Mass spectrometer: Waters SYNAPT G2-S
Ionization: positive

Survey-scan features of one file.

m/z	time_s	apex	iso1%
246.894	18	2.8e2	-
181.071	22	2.9e2	-
251.905	26	2.3e2	-
286.922	34	1.1e3	-
114.091	46	6.2e2	-
158.081	51	1.7e3	-
255.095	51	1.7e3	-
186.076	51	1.7e3	-
169.060	51	1.7e3	-
152.057	51	1.6e3	-
183.076	51	1.6e3	-
253.078	51	1.5e3	-
154.061	51	1.5e3	-
265.085	51	1.2e3	-
170.081	51	1.2e3	-
350.145	51	7.4e2	-
162.077	51	6.6e2	-
142.939	54	1.7e3	-
407.028	54	1.7e3	-
155.045	54	1.1e3	-
224.067	54	7.6e2	-
147.003	54	4.3e2	-
136.014	59	1.7e3	-
261.988	59	1.3e3	-
173.961	59	1.2e3	-
350.123	59	1.0e3	-
230.081	59	1.0e3	-
145.966	59	8.9e2	-
331.130	59	8.5e2	-
199.961	59	7.6e2	-
242.982	59	6.4e2	-
155.951	59	4.2e2	-
197.006	62	1.7e3	-
311.073	62	1.6e3	-
230.012	62	1.3e3	-
172.097	62	1.2e3	-
157.014	62	1.2e3	-
158.093	62	1.0e3	-
273.975	62	8.4e2	-
332.112	62	6.7e2	-
168.981	62	5.9e2	-
184.076	62	5.9e2	-
131.951	62	5.7e2	-
354.130	62	5.6e2	-
406.097	62	4.4e2	-
140.987	62	4.2e2	-
137.060	66	1.7e3	-
230.103	66	1.5e3	-
276.071	66	1.4e3	-
199.108	66	1.2e3	-
124.991	66	1.0e3	-
383.034	66	5.4e2	-
187.127	66	4.2e2	-
325.053	71	1.6e3	-
269.111	71	1.4e3	-
184.097	71	1.0e3	-
211.107	71	8.8e2	-
177.052	71	4.8e2	-
293.056	71	3.4e2	-
173.043	71	3.1e2	-
185.065	74	8.7e2	-
309.002	74	7.3e2	-
224.104	74	4.9e2	-
280.096	74	4.1e2	-
243.159	74	3.8e2	-
249.871	74	3.2e2	-
130.966	74	2.8e2	-
237.086	79	7.5e2	-
384.188	79	5.9e2	-
253.116	79	5.5e2	-
193.930	79	4.8e2	-
389.044	79	4.6e2	-
215.972	79	4.3e2	-
185.042	82	1.8e3	-
143.081	82	1.7e3	-
110.060	82	1.5e3	-
108.045	82	1.1e3	-
237.018	82	9.6e2	-
185.092	82	8.1e2	-
115.070	82	7.3e2	-
143.001	82	5.6e2	-
110.009	82	4.6e2	-
159.957	82	4.5e2	-
209.927	82	3.8e2	-
197.901	82	3.0e2	-
189.044	87	1.5e3	-
235.049	87	1.4e3	-
186.055	87	1.1e3	-
190.046	87	1.0e3	-
151.923	87	5.4e2	-
234.085	87	5.1e2	-
236.938	87	5.0e2	-
208.943	87	3.5e2	-
167.917	87	3.3e2	-
261.081	90	1.3e3	-
187.108	90	1.2e3	-
167.088	90	1.2e3	-
209.040	90	7.6e2	-
140.082	90	7.2e2	-
243.073	90	6.7e2	-
381.021	90	6.6e2	-
301.075	90	4.0e2	-
153.912	90	3.5e2	-
237.935	90	3.0e2	-
309.178	90	2.4e2	-
232.064	94	1.6e3	-
195.912	94	1.5e3	-
312.132	94	1.4e3	-
140.070	94	1.0e3	-
212.103	94	9.3e2	-
413.266	94	8.9e2	-
190.933	94	7.7e2	-
144.992	94	5.9e2	-
268.911	94	5.2e2	-
218.928	94	4.9e2	-
182.997	94	4.9e2	-
223.907	94	2.7e2	-
245.895	94	1.9e2	-
242.045	98	1.2e3	-
289.089	98	8.5e2	-
125.987	98	5.3e2	-
227.054	98	4.4e2	-
112.956	98	3.8e2	-
150.092	102	1.1e3	-
174.090	107	1.7e3	-
375.223	110	1.6e3	-
230.080	110	1.4e3	-
210.076	110	9.7e2	-
199.058	110	7.1e2	-
183.065	115	1.0e3	-
199.095	119	1.4e3	-
369.077	119	1.2e3	-
413.104	119	1.1e3	-
122.027	119	9.2e2	-
316.083	119	8.3e2	-
109.028	119	7.5e2	-
155.070	122	1.7e3	-
227.139	122	1.7e3	-
145.065	122	1.3e3	-
236.091	122	1.2e3	-
341.122	122	1.1e3	-
176.071	122	9.1e2	-
121.065	130	1.4e3	-
131.086	130	1.3e3	-
298.140	130	1.2e3	-
355.099	130	1.0e3	-
175.112	130	9.8e2	-
151.112	135	1.7e3	-
187.110	135	1.6e3	-
407.094	135	1.5e3	-
159.117	135	1.3e3	-
193.085	135	1.1e3	-
141.069	135	7.6e2	-
121.101	139	1.5e3	-
189.127	139	1.4e3	-
221.116	139	5.2e2	-
273.094	144	1.7e3	-
265.140	144	1.4e3	-
443.151	144	7.8e2	-
165.091	147	1.7e3	-
323.110	147	1.5e3	-
295.152	147	1.5e3	-
183.101	147	1.4e3	-
137.096	147	1.3e3	-
293.136	147	1.2e3	-
153.091	147	1.1e3	-
159.079	147	1.1e3	-
161.133	147	8.3e2	-
161.096	151	1.5e3	-
189.090	151	1.4e3	-
335.147	151	1.3e3	-
140.068	151	9.9e2	-
135.117	151	9.2e2	-
453.171	151	6.6e2	-
429.170	156	1.1e3	-
147.117	156	1.0e3	-
343.121	156	9.7e2	-
189.163	156	9.5e2	-
267.158	156	9.3e2	-
139.111	156	8.0e2	-
177.090	156	6.2e2	-
181.010	156	5.4e2	-
195.063	159	1.7e3	-
203.070	164	1.5e3	-
316.081	164	1.2e3	-
195.100	164	7.4e2	-
371.130	167	1.3e3	-
289.070	167	1.1e3	-
173.096	167	1.1e3	-
163.112	167	9.8e2	-
199.148	167	6.6e2	-
129.069	172	5.9e2	-
251.089	176	1.4e3	-
277.143	176	5.2e2	-
471.218	179	1.6e3	-
194.118	179	6.6e2	-
135.081	184	1.7e3	-
125.097	184	8.0e2	-
247.095	184	6.5e2	-
201.125	188	1.5e3	-
